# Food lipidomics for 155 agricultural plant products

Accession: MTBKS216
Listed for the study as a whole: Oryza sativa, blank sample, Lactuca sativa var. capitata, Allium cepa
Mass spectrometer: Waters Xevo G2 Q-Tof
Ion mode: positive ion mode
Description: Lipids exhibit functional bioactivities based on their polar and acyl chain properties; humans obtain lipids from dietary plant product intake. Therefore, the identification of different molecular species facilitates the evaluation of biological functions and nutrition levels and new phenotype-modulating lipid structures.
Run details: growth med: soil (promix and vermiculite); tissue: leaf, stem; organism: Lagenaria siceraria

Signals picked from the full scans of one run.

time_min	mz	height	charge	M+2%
10.24	537.4443	3.9e2	-	-
10.25	1017.8979	6.3e2	-	-
10.25	950.8989	3.2e2	-	-
10.26	155.1154	5.8e2	-	-
10.26	279.1623	6.5e2	-	-
10.26	892.5366	4.2e2	-	-
10.26	934.8689	4.1e2	-	-
10.27	170.1294	1.4e3	-	-
10.27	1089.9422	7.5e2	-	-
10.27	978.8724	5.5e2	-	-
10.27	690.4863	4.5e2	-	-
10.27	908.5173	4.0e2	-	-
10.27	908.8931	3.2e2	-	-
10.28	536.4398	9.6e2	-	-
10.28	1018.9312	5.3e2	1	-
10.28	450.3525	4.5e2	-	-
10.28	893.5438	1.1e3	1	35
10.28	712.4925	6.4e2	1	-
10.29	688.4850	9.3e2	-	-
10.29	671.4691	3.5e2	-	-
10.29	695.4646	3.4e2	-	-
10.30	1049.9219	1.5e3	-	-
10.30	871.5978	5.4e2	-	-
10.30	427.3784	4.2e2	-	-
10.30	537.4366	3.5e2	-	-
10.30	851.8392	3.2e2	-	-
10.30	139.1217	7.1e2	-	-
10.30	427.3858	6.3e2	-	-
10.30	112.1129	3.9e2	-	-
10.31	183.1503	8.3e2	-	-
10.31	714.4684	3.7e2	-	-
10.31	935.8854	3.1e2	-	-
10.31	690.4974	6.5e2	-	-
10.31	1050.9337	4.9e2	1	-
10.31	756.5462	4.6e2	-	-
10.31	850.8368	3.6e2	-	-
10.32	251.1844	4.3e2	-	-
10.32	893.5335	6.1e2	-	-
10.32	712.5102	5.5e2	-	-
10.32	1091.9534	3.1e2	-	-
10.33	537.4492	7.7e2	-	-
10.33	118.0859	3.9e2	-	-
10.33	1010.8982	3.1e2	-	-
10.33	976.8981	4.7e2	-	-
10.33	710.4917	4.7e2	-	-
10.33	693.4477	4.0e2	-	-
10.33	188.9602	7.0e2	-	-
10.33	171.1434	5.5e2	-	-
10.33	302.2125	3.7e2	-	-
10.34	1049.9092	1.2e3	1	-
10.34	712.4966	5.0e2	1	-
10.34	371.3130	3.5e2	-	-
10.34	536.4460	3.4e2	-	-
10.34	714.5337	3.3e2	-	-
10.34	1575.4010	3.2e2	-	-
10.34	872.5834	6.8e2	-	-
10.34	392.2898	6.8e2	-	-
10.34	690.5081	5.3e2	-	-
10.35	450.3619	4.2e2	-	-
10.35	171.1484	5.6e2	-	-
10.35	536.4293	4.5e2	-	-
10.36	871.5726	1.0e3	-	-
10.36	279.1581	4.8e2	-	-
10.36	710.4893	4.7e2	-	-
10.36	694.4536	3.3e2	-	-
10.37	894.5235	5.5e2	-	-
10.37	207.1576	4.5e2	-	-
10.37	171.1423	4.0e2	-	-
10.37	128.1077	9.5e2	-	-
10.37	688.4904	8.0e2	-	-
10.37	158.1524	3.2e2	-	-
10.38	409.3765	9.1e2	-	-
10.38	1048.9364	4.7e2	-	-
10.38	427.3773	6.5e2	-	-
10.39	695.4607	4.5e2	-	-
10.40	690.5093	1.2e3	-	-
10.40	392.2803	5.1e2	-	-
10.40	156.1352	3.9e2	-	-
10.40	149.9321	1.3e3	-	-
10.40	198.1550	8.2e2	-	-
10.41	710.4749	6.1e2	-	-
10.41	279.1539	3.8e2	-	-
10.41	427.3704	3.7e2	-	-
10.41	1048.9058	3.7e2	-	-
10.41	937.8849	3.9e2	-	-
10.41	892.8703	3.9e2	-	-
10.42	183.1494	7.3e2	-	-
10.42	934.8646	4.3e2	-	-
10.42	851.8435	3.2e2	-	-
10.42	872.5694	6.5e2	-	-
10.42	450.3551	4.8e2	-	-
10.42	894.5358	4.4e2	-	-
10.42	691.5038	3.7e2	-	-
10.42	125.1134	3.6e2	-	-
10.43	149.0227	1.1e3	-	-
10.43	689.4976	4.0e2	-	-
10.43	960.9084	5.9e2	-	-
10.43	155.1190	5.6e2	-	-
10.43	199.1646	4.0e2	-	-
10.43	688.4612	3.1e2	-	-
